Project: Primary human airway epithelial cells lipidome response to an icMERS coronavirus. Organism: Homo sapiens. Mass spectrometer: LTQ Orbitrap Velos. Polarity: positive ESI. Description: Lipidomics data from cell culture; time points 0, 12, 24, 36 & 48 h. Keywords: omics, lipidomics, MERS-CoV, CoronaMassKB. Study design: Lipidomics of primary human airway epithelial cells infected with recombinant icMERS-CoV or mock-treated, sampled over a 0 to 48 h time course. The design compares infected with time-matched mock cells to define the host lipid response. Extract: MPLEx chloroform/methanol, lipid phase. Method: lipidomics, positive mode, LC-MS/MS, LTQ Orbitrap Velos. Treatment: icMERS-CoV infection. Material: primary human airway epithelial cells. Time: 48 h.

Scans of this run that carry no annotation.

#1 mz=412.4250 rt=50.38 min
+++ [over 40%]: 394.332
++ [10 to 40%]: 366.422	377.380	395.306	412.430
+ [up to 10%]: 125.077	167.165	298.294	301.184	335.338	352.351	353.418	370.342	371.402	380.425	383.423	385.339

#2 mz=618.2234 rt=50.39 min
+++ [over 40%]: 280.125	339.358	599.633	600.552
++ [10 to 40%]: 308.213	582.521	601.481
+ [up to 10%]: 149.142	179.140	245.233	281.109	297.302	305.305	310.348	311.290	459.402	469.534	480.516	505.511	506.390	513.717	537.540	539.769	541.581	542.594	543.678	558.370	559.498	560.543	564.163	574.512	581.612	583.538	585.582	586.429	590.784

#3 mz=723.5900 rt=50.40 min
+++ [over 40%]: 184.072
++ [10 to 40%]: 185.076	186.077
+ [up to 10%]: 540.474	664.463

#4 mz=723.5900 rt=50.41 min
+++ [over 40%]: 184.070
++ [10 to 40%]: 185.073	664.634
+ [up to 10%]: 186.081	663.743	704.755	705.691	706.569

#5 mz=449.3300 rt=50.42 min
+++ [over 40%]: 141.115	142.178	290.211	291.262	431.412	432.479
++ [10 to 40%]: 289.194	308.327	407.384	433.225
+ [up to 10%]: 100.120	149.002	150.887	157.201	167.016	169.100	189.229	277.346	301.361	311.253	323.380	333.859	336.281	361.394	380.378	387.424	389.456	404.442	440.382

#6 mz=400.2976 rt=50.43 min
+++ [over 40%]: 299.280	300.255	311.341	381.432	382.418
++ [10 to 40%]: 199.078	256.291	282.314	371.379	383.359
+ [up to 10%]: 200.064	255.320	364.343	365.314

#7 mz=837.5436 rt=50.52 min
+++ [over 40%]: 652.781	706.716	819.634
++ [10 to 40%]: 475.304	481.303	499.339	577.592	705.676	763.511	777.738
+ [up to 10%]: 184.134	208.025	352.079	401.249	468.426	506.199	525.352	533.439	537.539	555.480	581.396	600.828	651.609	657.987	665.769	683.769	722.688	723.629	761.689	774.717	778.622	792.140	793.688	802.807	805.944	820.623

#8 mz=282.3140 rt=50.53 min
+++ [over 40%]: 247.270	265.296
++ [10 to 40%]: 212.116	264.242
+ [up to 10%]: 125.105	133.140	137.073	142.028	154.145	160.192	165.145	182.202	208.118	208.962	221.263	223.247	226.242	235.160	236.281	240.140	247.934	250.229

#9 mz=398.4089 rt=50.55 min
+++ [over 40%]: 299.203	380.449
++ [10 to 40%]: 199.067	381.364
+ [up to 10%]: 271.324	272.310	303.186	338.312	339.058	342.387	356.440	372.397

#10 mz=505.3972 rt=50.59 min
+++ [over 40%]: 487.591
++ [10 to 40%]: 386.464	449.520	488.577
+ [up to 10%]: 167.190	201.172	203.207	205.203	221.269	234.180	249.172	257.316	268.153	282.023	283.225	301.087	305.377	323.086	331.370	333.411	363.271	369.327	383.295	394.805	400.311	407.699	410.747	413.354	431.336	447.493	448.670	464.385	477.666	497.102	499.207

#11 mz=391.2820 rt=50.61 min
+++ [over 40%]: 148.967	279.138
++ [10 to 40%]: 71.087	113.138	166.958	261.175
+ [up to 10%]: 279.917	373.391

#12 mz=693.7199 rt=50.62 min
+++ [over 40%]: 184.072
++ [10 to 40%]: 185.076	186.077	354.371
+ [up to 10%]: 124.999	187.080	340.356

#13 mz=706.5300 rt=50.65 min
+++ [over 40%]: 184.072
++ [10 to 40%]: 185.076	186.077
+ [up to 10%]: 124.999

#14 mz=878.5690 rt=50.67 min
+++ [over 40%]: 339.363	550.520	758.812	818.678	819.595	820.776	843.599	860.682	861.896
++ [10 to 40%]: 245.259	301.142	340.291	429.482	442.441	455.527	479.494	534.458	549.382	552.821	557.175	568.710	580.419	588.692	605.692	638.366	679.417	685.379	723.554	738.795	761.498	763.567	822.734	824.477	842.927	844.630	846.778

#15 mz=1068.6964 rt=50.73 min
+++ [over 40%]: 582.616
++ [10 to 40%]: 564.655	744.594	906.829
+ [up to 10%]: 546.794	742.928	906.192	1050.719

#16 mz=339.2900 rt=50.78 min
+++ [over 40%]: 247.275	265.256
++ [10 to 40%]: 97.115	121.038	135.126	149.147	321.388
+ [up to 10%]: 81.104	83.112	93.121	107.068	123.137	125.112	129.078	137.109	151.182	153.148	163.163	165.208	167.185	179.219	191.228	266.115	284.353

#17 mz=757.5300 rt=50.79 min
+++ [over 40%]: 184.072
++ [10 to 40%]: 155.009	185.076
+ [up to 10%]: 98.983	106.892	124.999	168.981	172.039	186.077	286.072	314.779	339.288	354.687	397.670	740.888

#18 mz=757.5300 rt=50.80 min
+++ [over 40%]: 339.302	739.668
++ [10 to 40%]: 184.147
+ [up to 10%]: 185.131	265.260	281.200	299.289	340.065	401.097	413.349	419.284	429.167	431.335	503.279	603.651	604.797	625.544	638.344	645.605	679.210	683.715	697.701	721.622	722.787	725.739	740.666

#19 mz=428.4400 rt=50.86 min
+++ [over 40%]: 269.172	270.186
++ [10 to 40%]: 128.990	288.229	318.964	340.985	352.421	356.435
+ [up to 10%]: 111.087	130.003	141.169	201.114	287.303	316.225

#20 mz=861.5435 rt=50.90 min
+++ [over 40%]: 730.649
++ [10 to 40%]: 537.573	601.683
+ [up to 10%]: 283.030	284.086	285.057	518.572	522.359	536.751	578.522	579.675	600.808	699.743	729.876	843.693	844.761

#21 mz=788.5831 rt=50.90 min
+++ [over 40%]: 184.074	603.652
++ [10 to 40%]: 730.631	770.732
+ [up to 10%]: 185.115	186.091	450.216	506.502	522.510	601.724	602.740	604.632	647.704	731.605	732.521	770.041	771.471

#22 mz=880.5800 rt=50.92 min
+++ [over 40%]: 556.588
++ [10 to 40%]: 718.674	862.706
+ [up to 10%]: 475.502	538.704	557.714	620.683	822.548	863.710

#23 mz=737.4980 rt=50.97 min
+++ [over 40%]: 184.071	552.649	719.630
++ [10 to 40%]: 185.053	511.447	549.583	569.369	596.631	623.648	624.466	661.516	662.687	677.656	678.559	679.636	693.658	701.648	705.450	719.007	720.625
+ [up to 10%]: 327.298	341.305	364.805	422.447	479.273	496.441	539.402	578.600	611.376	613.758	619.572	621.819	643.739	680.369	691.676	707.225

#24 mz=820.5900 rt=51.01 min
+++ [over 40%]: 339.308	549.538	661.510	662.520	802.631
++ [10 to 40%]: 184.116	633.562	635.604	647.618	660.609	676.589	678.593	689.792	690.635	774.693	786.667	803.677
+ [up to 10%]: 464.303	482.389	534.342	548.491	563.605	619.590	632.623	646.605	648.480	675.627	679.506	688.687	692.659	704.587	706.561	739.653	760.613	761.994	762.865

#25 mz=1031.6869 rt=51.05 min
+++ [over 40%]: 353.339	492.853	498.491	499.511	526.782	527.729	545.653	551.941	626.798	704.989	707.578	722.711	799.768	824.549	878.752	901.811	917.208	950.306	973.638	987.818	1013.976
++ [10 to 40%]: 205.836	365.234	461.430	514.559	718.645	720.755	731.806	792.775	798.470	805.927	855.661	891.722	968.678	970.054	999.896

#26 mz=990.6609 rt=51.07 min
+++ [over 40%]: 637.341	693.282	749.316
++ [10 to 40%]: 471.294	527.351	583.437	636.413
+ [up to 10%]: 563.339	619.475	639.523	675.467	692.072	694.054	695.442	731.535	748.208	750.229	804.910	805.563

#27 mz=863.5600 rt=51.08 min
+++ [over 40%]: 732.620	845.755
++ [10 to 40%]: 521.780	525.366	539.727	581.375	603.659	731.616
+ [up to 10%]: 339.399	401.289	427.291	499.286	507.301	519.533	520.580	524.723	537.512	538.597	550.685	579.563	599.775	601.690	602.662	604.542	665.001	678.757	701.674	730.677	733.393	769.848	777.087	790.735	805.610	813.696	828.758	846.698

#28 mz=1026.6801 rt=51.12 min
+++ [over 40%]: 1008.840
++ [10 to 40%]: 521.674	522.641	846.885
+ [up to 10%]: 503.702	520.570	538.617	630.483	683.682	684.708	701.706	840.823	863.466	864.890	968.930	973.063	1009.879

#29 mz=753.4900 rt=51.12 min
+++ [over 40%]: 146.981	184.072	570.454	694.445
++ [10 to 40%]: 548.471	569.452	693.447
+ [up to 10%]: 144.189	152.100	185.076	212.224	227.202	250.143	271.870	278.044	307.180	341.746	358.699	409.740	416.500	547.481	603.515	625.006	632.865	696.073

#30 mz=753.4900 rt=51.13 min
+++ [over 40%]: 693.510	694.535
++ [10 to 40%]: 570.513
+ [up to 10%]: 184.052	569.614	695.613	706.618	735.629

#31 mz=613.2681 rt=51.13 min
+++ [over 40%]: 596.156
++ [10 to 40%]: 239.268	340.163	357.123	358.136
+ [up to 10%]: 339.417	355.122	356.129	555.631	594.544

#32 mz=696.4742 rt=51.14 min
+++ [over 40%]: 528.256	584.318
++ [10 to 40%]: 184.072	311.293	480.238	511.257	527.252	536.296	567.322	583.317	592.360	623.384	640.380	648.421
+ [up to 10%]: 133.990	174.137	186.077	302.103	316.994	323.797	363.172	364.173	365.754	387.051	403.198	419.230	439.206	454.188	460.264	479.240	481.240	496.264	510.244	537.305	591.356	593.367

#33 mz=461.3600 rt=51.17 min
+++ [over 40%]: 99.115	141.125	155.127	289.183	303.219
++ [10 to 40%]: 85.090	307.224	321.233
+ [up to 10%]: 83.118	149.095	303.833	400.061	442.834	444.498

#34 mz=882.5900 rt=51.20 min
+++ [over 40%]: 577.620
++ [10 to 40%]: 622.659	623.676	864.520	865.660
+ [up to 10%]: 184.055	283.037	287.116	288.015	341.071	447.337	522.457	536.458	556.801	558.681	585.838	592.397	601.730	603.501	625.627	626.574	636.407	640.880	697.320	699.709	724.064	724.724	752.534	805.984	807.698	822.874	823.825	824.705	837.697	846.691	847.643

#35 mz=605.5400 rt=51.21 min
+++ [over 40%]: 265.291	266.271	322.329
++ [10 to 40%]: 247.282	248.289	267.273	321.337	323.327	530.623	531.583	549.484	587.679
+ [up to 10%]: 135.138	136.122	149.157	150.188	164.197	165.187	166.154	177.125	178.137	181.187	195.208	237.213	238.242	249.275	303.296	304.340	324.370	493.370	529.713	548.593	586.786

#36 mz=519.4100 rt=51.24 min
+++ [over 40%]: 483.761	502.514
++ [10 to 40%]: 211.096	219.208	233.146	235.208	249.299	263.146	281.347	311.322	325.318	337.389	362.380	371.749	377.441	379.424	380.401	391.456	393.430	399.416	400.477	413.434	415.287	457.503	459.491	461.522	463.492	473.522	477.751	487.477	488.464	489.517	491.755	503.212	505.834	511.262

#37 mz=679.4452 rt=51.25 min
+++ [over 40%]: 184.072	512.261
++ [10 to 40%]: 185.076	186.077	496.267	511.258	568.324
+ [up to 10%]: 124.999	262.252	264.267	311.293	439.202	440.204	455.192	456.196	494.251	495.263	550.312	552.326	567.318	606.374	624.386	662.430

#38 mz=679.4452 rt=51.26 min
+++ [over 40%]: 624.454
++ [10 to 40%]: 568.410	623.540
+ [up to 10%]: 184.009	552.407	567.418	608.480	625.088

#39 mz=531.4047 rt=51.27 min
+++ [over 40%]: 273.163	345.203	513.410
++ [10 to 40%]: 291.125
+ [up to 10%]: 111.065	122.909	167.088	185.119	346.057	475.342	514.083

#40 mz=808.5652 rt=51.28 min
+++ [over 40%]: 649.553	677.582	678.572
++ [10 to 40%]: 184.030	676.612	694.530
+ [up to 10%]: 222.130	453.391	537.487	621.614	634.636	648.654	650.612	659.567	762.753
